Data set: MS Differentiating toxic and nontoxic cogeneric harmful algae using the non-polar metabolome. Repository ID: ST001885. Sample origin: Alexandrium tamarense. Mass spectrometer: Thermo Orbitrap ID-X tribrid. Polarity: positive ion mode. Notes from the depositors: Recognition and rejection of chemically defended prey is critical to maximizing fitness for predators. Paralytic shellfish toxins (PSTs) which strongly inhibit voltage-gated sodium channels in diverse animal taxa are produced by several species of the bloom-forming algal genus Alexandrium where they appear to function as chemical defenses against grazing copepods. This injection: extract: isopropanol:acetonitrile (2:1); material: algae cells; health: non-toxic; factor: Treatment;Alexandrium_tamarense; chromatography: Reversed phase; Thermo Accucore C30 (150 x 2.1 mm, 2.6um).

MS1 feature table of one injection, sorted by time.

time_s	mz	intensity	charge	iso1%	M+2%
140	852.562	7.1e5	-	-	-
140	908.625	6.0e5	1	69	-
140	864.620	4.7e5	-	-	-
140	599.410	4.4e5	-	-	-
140	1006.574	4.1e5	-	-	-
140	640.442	3.8e5	-	-	-
140	878.599	3.0e6	-	-	-
140	872.589	8.5e5	1	60	-
140	672.424	7.3e5	-	-	-
140	898.581	7.1e5	1	59	-
140	834.456	6.2e5	1	78	-
140	772.455	4.9e5	-	-	-
140	506.849	4.5e5	-	-	-
140	968.665	4.4e5	1	40	-
141	734.521	3.3e6	1	45	19
141	706.489	1.9e6	1	47	-
141	629.347	1.6e6	1	42	-
141	803.550	1.2e6	-	-	-
141	589.429	8.5e5	1	39	-
141	515.362	6.2e5	2	91	-
141	997.550	5.7e5	1	65	-
141	734.463	5.4e5	-	-	-
141	924.639	5.3e5	-	-	-
141	776.531	1.2e6	1	44	24
141	545.402	1.1e6	-	-	-
141	400.426	9.3e5	-	-	-
141	851.607	5.3e5	-	-	-
141	728.510	4.7e5	-	-	-
141	938.635	4.6e5	-	-	-
141	865.623	4.3e5	-	-	-
141	586.431	4.2e5	-	-	-
141	414.442	3.8e5	-	-	-
142	897.559	1.1e6	-	-	-
142	826.510	8.0e5	-	-	-
142	806.569	7.3e5	-	-	-
142	886.563	5.9e5	-	-	-
142	950.699	5.7e5	-	-	-
142	354.337	5.1e5	-	-	-
142	429.405	4.5e5	-	-	-
142	862.604	3.4e6	-	-	-
142	884.565	1.6e6	-	-	-
142	879.602	1.6e6	1	38	-
142	966.703	1.3e6	1	55	-
142	862.646	1.2e6	1	50	-
142	776.510	1.1e6	1	79	-
142	431.384	1.0e6	1	27	-
142	906.673	7.8e5	1	48	-
142	845.524	7.1e5	-	-	-
142	868.594	6.0e5	1	41	-
142	836.587	6.0e5	1	60	-
142	980.719	5.2e5	1	62	-
142	524.452	4.3e5	-	-	-
143	896.589	3.3e6	1	52	-
143	668.473	2.4e6	1	34	-
143	748.407	1.6e6	1	37	29
143	748.535	9.7e5	-	-	-
143	806.578	7.8e5	-	-	-
143	837.475	5.7e5	1	63	-
143	849.476	4.8e5	1	58	-
143	852.599	3.8e5	-	-	-
144	501.376	2.6e6	1	33	-
144	924.620	1.5e6	1	69	-
144	882.550	1.4e6	-	-	-
144	674.439	1.3e6	1	51	42
144	844.557	9.4e5	1	42	-
144	818.620	9.4e5	1	50	-
144	800.516	8.6e5	1	59	-
144	831.466	8.2e5	1	55	-
144	313.273	6.5e5	-	-	-
144	435.368	5.0e5	-	-	-
144	845.486	4.7e5	-	-	-
144	823.576	3.9e5	-	-	-
144	868.524	3.7e5	-	-	-
144	722.520	2.2e6	1	42	18
144	896.556	2.1e6	-	-	-
144	844.521	1.6e6	-	-	-
144	676.478	1.4e6	1	48	-
144	885.569	9.7e5	1	31	-
144	340.394	8.2e5	-	-	-
144	854.577	7.5e5	-	-	-
144	829.477	6.4e5	1	54	-
144	612.447	6.1e5	1	43	-
144	820.482	4.2e5	-	-	-
145	708.543	3.0e6	-	-	-
145	830.578	2.9e6	-	-	-
145	713.511	2.4e6	1	49	12
145	685.578	2.0e6	-	-	-
145	815.527	1.8e6	1	61	-
145	703.588	1.6e6	-	-	-
145	331.284	1.4e6	1	23	-
145	427.195	1.3e6	-	-	-
145	774.594	1.3e6	1	44	-
145	313.274	1.3e6	-	-	-
145	712.430	1.2e6	-	-	-
145	683.543	1.0e6	1	33	-
145	779.549	9.0e5	1	37	-
145	708.505	7.2e5	1	46	-
145	878.578	6.5e5	1	64	-
145	670.489	5.2e5	-	-	-
145	675.466	4.8e5	-	-	-
145	707.503	4.6e5	-	-	-
145	749.539	4.2e5	-	-	-
145	940.614	4.0e5	-	-	-
145	408.368	3.4e6	1	24	-
145	846.537	2.0e6	1	54	18
145	391.342	1.5e6	1	32	-
145	838.583	1.4e6	1	48	-
145	374.307	1.1e6	1	21	-
145	712.515	6.9e5	-	-	-
145	348.311	6.9e5	-	-	-
145	851.492	5.9e5	1	51	-
145	724.500	5.2e5	-	-	-
145	807.582	4.5e5	-	-	-
145	626.484	4.1e5	-	-	-
145	854.518	3.9e5	1	67	-
146	413.324	3.4e6	1	18	-
146	660.424	2.6e6	1	44	26
146	828.526	1.9e6	1	51	-
146	792.562	1.7e6	1	52	14
146	833.481	1.6e6	1	53	-
146	406.329	1.3e6	1	28	-
146	836.471	9.7e5	-	-	-
146	880.593	8.4e5	1	36	-
146	883.553	6.7e5	1	62	-
146	841.542	5.5e5	-	-	-
146	714.390	5.4e5	-	-	-
146	738.552	5.0e5	-	-	-
146	974.656	4.7e5	-	-	-
146	841.427	4.3e5	-	-	-
146	1361.073	4.1e5	-	-	-
146	814.531	4.1e5	-	-	-
146	855.581	4.1e5	-	-	-
146	847.553	3.9e5	-	-	-
146	822.534	3.4e6	1	47	11
146	408.308	3.0e6	1	27	-
146	583.415	2.6e6	1	41	-
146	828.562	2.3e6	1	48	-
146	730.568	1.8e6	1	40	-
146	830.542	1.1e6	1	64	-
146	691.497	1.1e6	1	23	-
146	956.646	1.0e6	1	55	21
146	369.298	7.9e5	-	-	-
146	941.654	7.9e5	-	-	-
146	862.583	7.4e5	1	66	-
146	836.567	5.4e5	1	67	-
146	750.515	5.1e5	-	-	-
146	732.616	5.1e5	1	59	-
146	654.437	5.1e5	-	-	-
146	739.555	4.6e5	-	-	-
146	250.178	4.6e5	-	-	-
146	852.508	4.4e5	-	-	-
146	582.458	4.4e5	-	-	-
147	937.557	3.6e6	1	58	27
147	686.542	3.4e6	1	41	-
147	364.342	2.6e6	1	25	-
147	347.316	2.2e6	1	22	-
147	628.195	1.6e6	1	33	38
147	778.502	1.2e6	1	47	33
147	228.196	1.2e6	1	18	-
147	643.436	9.7e5	1	44	-
147	812.589	8.4e5	1	57	-
147	647.471	8.4e5	-	-	-
147	714.605	7.2e5	1	56	-
147	990.579	6.6e5	1	70	-
147	740.552	6.1e5	1	57	-
147	944.646	4.9e5	1	71	-
147	641.381	4.7e5	-	-	-
147	436.400	3.9e5	-	-	-
147	804.526	3.8e5	-	-	-
147	970.662	3.8e5	1	65	-
147	774.552	2.9e6	1	54	15
147	798.573	2.0e6	1	53	-
147	960.633	1.8e6	1	57	22
147	882.586	1.4e6	1	58	-
147	392.374	9.0e5	-	-	-
147	430.353	6.6e5	-	-	-
147	829.542	4.7e5	-	-	-
147	836.501	4.5e5	-	-	-
147	538.431	4.4e5	-	-	-
147	809.482	4.1e5	1	51	-
147	434.420	4.1e5	-	-	-
147	664.457	3.9e5	-	-	-
147	226.180	3.7e5	-	-	-
147	610.489	3.7e5	-	-	-
148	473.431	8.9e5	-	-	-
148	728.425	8.5e5	1	43	-
148	788.564	8.4e5	-	-	-
148	384.347	7.8e5	-	-	-
148	603.444	5.5e5	-	-	-
148	901.623	4.0e5	-	-	-
148	778.526	2.6e6	1	52	-
148	926.635	2.5e6	1	59	-
148	866.578	2.1e6	1	56	11
148	746.521	1.8e6	1	37	-
148	978.667	1.5e6	1	65	24
148	696.526	1.3e6	1	37	-
148	338.342	9.1e5	-	-	-
148	798.479	8.2e5	-	-	-
148	868.630	6.0e5	1	71	-
148	303.289	5.9e5	-	-	-
148	926.576	4.4e5	1	59	-
148	900.620	4.0e5	-	-	-
148	918.630	3.9e5	1	56	-
149	742.526	1.0e6	1	43	-
149	816.599	5.7e5	1	66	-
149	842.578	5.1e5	-	-	-
149	930.426	4.6e5	1	66	-
149	704.510	4.6e5	-	-	-
149	494.405	4.0e5	-	-	-
150	844.437	1.7e6	1	48	-
150	902.395	7.8e5	1	57	-
150	760.536	3.4e6	1	37	11
150	764.487	2.7e6	1	42	28
150	863.607	2.1e6	1	25	9
150	713.461	7.9e5	-	-	-
150	559.418	7.5e5	1	34	-
150	715.460	5.7e5	1	68	-
150	429.405	5.4e5	-	-	-
150	910.581	5.1e5	1	57	-
150	876.662	4.0e5	-	-	-
150	684.484	3.9e5	-	-	-
150	657.455	3.9e5	-	-	-
151	844.594	2.9e6	1	50	-
151	868.570	2.5e6	-	-	-
151	940.651	2.1e6	1	57	18
151	714.471	1.4e6	1	31	27
151	652.500	1.2e6	1	43	-
151	784.476	1.0e6	1	54	-
151	566.463	6.3e5	-	-	-
151	625.425	6.0e5	-	-	-
151	688.494	5.6e5	-	-	-
151	666.473	5.4e5	1	46	-
151	810.549	5.2e5	1	44	-
151	749.439	5.2e5	-	-	-
151	656.452	4.9e5	-	-	-
151	843.594	4.7e5	-	-	-
151	899.584	4.6e5	1	40	-
151	638.442	4.5e5	-	-	-
151	640.457	4.3e5	-	-	-
151	948.568	4.0e5	-	-	-
151	848.625	4.0e5	1	70	-
151	431.384	3.5e6	1	26	-
151	515.392	1.1e6	1	26	-
151	756.541	6.3e5	-	-	-
151	346.310	5.5e5	-	-	-
151	861.566	5.5e5	-	-	-
151	752.510	4.9e5	-	-	-
151	244.191	4.7e5	-	-	-
151	538.468	4.1e5	-	-	-
152	964.651	3.0e6	1	64	19
152	836.544	9.5e5	-	-	-
152	866.555	6.3e5	1	52	-
152	866.614	4.8e5	1	62	-
152	854.614	1.3e6	1	57	11
152	762.552	1.0e6	1	47	-
152	780.541	8.3e5	1	54	-
152	860.625	8.3e5	1	63	-
152	526.410	4.8e5	-	-	-
152	666.515	4.6e5	-	-	-
153	728.510	1.9e6	1	47	12
153	962.649	1.6e6	1	66	-
153	471.366	1.4e6	1	19	-
153	934.617	1.3e6	1	51	21
153	917.591	1.1e6	1	59	35
153	950.635	7.1e5	1	59	-
153	494.442	6.4e5	1	44	-
153	896.565	5.6e5	1	63	-
153	716.510	5.4e5	1	35	-
153	449.384	4.0e5	-	-	-
153	522.437	9.4e5	1	23	-
153	608.473	8.3e5	1	38	-
153	790.583	8.1e5	1	55	-
153	744.584	4.1e5	1	48	-
153	857.610	3.9e5	1	63	31
153	841.579	3.8e5	-	-	-
154	714.446	2.7e6	1	38	-
154	312.326	2.0e6	1	27	-
154	922.559	1.2e6	-	-	-
154	834.610	9.2e5	1	79	28
154	891.559	8.6e5	1	42	-
154	882.609	7.9e5	1	50	-
154	492.462	4.6e5	-	-	-
154	628.473	4.0e5	-	-	-
155	422.384	3.6e6	1	25	-
155	405.357	1.6e6	-	-	-
155	450.415	9.6e5	-	-	-
155	790.547	5.7e5	-	-	-
155	1002.688	4.2e5	-	-	-
155	934.553	4.0e5	1	50	-
155	700.455	1.9e6	1	40	35
155	802.477	1.5e6	1	43	-
155	427.339	1.3e6	1	28	-
155	1004.719	1.2e6	1	49	23
155	652.479	6.3e5	1	46	-
155	700.557	5.7e5	1	41	-
155	311.237	5.2e5	-	-	-
156	776.462	3.6e6	1	48	15
156	822.529	2.4e6	-	-	-
156	776.567	2.3e6	1	33	11
156	974.584	2.0e6	1	46	-
156	1875.071	1.4e6	1	122	76
156	923.563	1.0e6	1	18	-
156	792.563	8.9e5	1	53	-
156	924.557	8.4e5	-	-	-
156	396.326	7.5e5	-	-	-
156	902.578	7.0e5	1	52	-
156	985.681	5.8e5	-	-	-
156	972.549	5.5e5	1	60	-
156	605.420	5.3e5	-	-	-
156	898.641	5.0e5	1	52	-
156	1880.027	4.6e5	1	110	65
156	837.547	4.4e5	1	60	42
156	734.521	3.7e5	1	45	-
156	648.424	3.7e5	-	-	-
156	825.529	3.7e5	-	-	-
156	852.599	2.5e6	1	66	-
156	578.406	8.3e5	1	50	-
156	546.437	7.8e5	1	41	-
156	774.552	6.9e5	-	-	-
156	656.531	6.9e5	1	36	-
156	892.651	4.6e5	-	-	-
156	990.666	3.9e5	-	-	-
157	806.557	2.6e6	1	63	14
157	378.358	2.2e6	1	26	-
157	766.526	1.9e6	1	50	-
157	361.331	1.9e6	1	20	-
157	436.342	1.6e6	1	35	-
157	828.547	1.4e6	1	44	17
157	826.604	1.3e6	1	52	-
157	406.389	9.2e5	-	-	-
157	780.599	9.0e5	1	37	-
157	802.547	7.3e5	-	-	-
157	912.620	7.0e5	-	-	-
157	896.555	6.1e5	-	-	-
157	383.313	5.7e5	-	-	-
157	850.529	5.4e5	1	60	-
157	678.494	4.1e5	-	-	-
157	664.479	4.0e5	-	-	-
157	564.447	3.9e5	-	-	-
157	749.797	5.7e5	1	76	-
157	748.536	5.1e5	-	-	-
157	492.405	4.5e5	-	-	-
157	450.379	3.9e5	-	-	-
158	843.558	2.8e6	1	47	18
158	363.335	2.3e6	1	21	-
158	744.541	2.1e6	1	39	15
158	478.410	1.2e6	1	25	-
158	413.266	9.1e5	1	35	-
158	455.334	9.1e5	1	24	-
158	478.389	7.6e5	1	29	-
158	386.411	6.6e5	-	-	-
158	753.612	6.4e5	1	68	-
158	848.513	5.7e5	-	-	-
158	612.505	5.7e5	-	-	-
158	414.442	4.9e5	-	-	-
158	910.571	4.4e5	-	-	-
158	826.532	3.8e5	-	-	-
158	936.569	3.2e6	1	62	19
158	703.680	1.8e6	1	43	-
158	806.534	1.6e6	1	48	32
158	385.390	1.1e6	1	23	-
158	342.350	1.0e6	-	-	-
158	789.636	9.1e5	1	57	-
158	1878.090	7.8e5	-	-	-
158	1044.026	6.0e5	-	-	-
159	848.588	2.5e6	-	-	-
159	877.543	1.7e6	1	45	-
159	823.532	1.4e6	1	67	-
159	806.569	9.2e5	-	-	-
159	702.214	9.2e5	1	47	-
159	568.478	6.1e5	-	-	-
159	1272.890	5.6e5	-	-	-
159	816.562	5.3e5	-	-	-
159	925.560	4.5e5	-	-	-
159	317.305	3.8e5	-	-	-
160	884.565	1.3e6	-	-	-
160	882.550	9.4e5	1	59	35
160	790.547	7.2e5	1	80	-
160	916.594	5.5e5	-	-	-
160	756.526	4.1e5	-	-	-
160	868.570	2.6e6	1	55	30
160	728.510	2.4e6	1	53	-
160	922.560	1.9e6	-	-	-
160	607.436	1.7e6	1	36	-
160	1018.646	1.0e6	1	58	-
160	853.579	6.7e5	-	-	-
160	891.607	5.5e5	-	-	-
160	750.552	4.2e5	-	-	-
160	755.505	4.1e5	-	-	-
161	1709.012	7.6e5	1	101	49
161	769.489	7.1e5	-	-	-
161	524.452	4.5e5	-	-	-
161	733.465	4.4e5	-	-	-
161	871.571	4.1e5	-	-	-
161	800.604	4.0e5	1	53	-
161	766.583	3.6e6	1	49	-
161	1032.662	1.2e6	1	83	23
161	976.651	1.1e6	1	42	-
161	1879.604	1.1e6	1	116	-
161	875.584	1.0e6	1	46	-
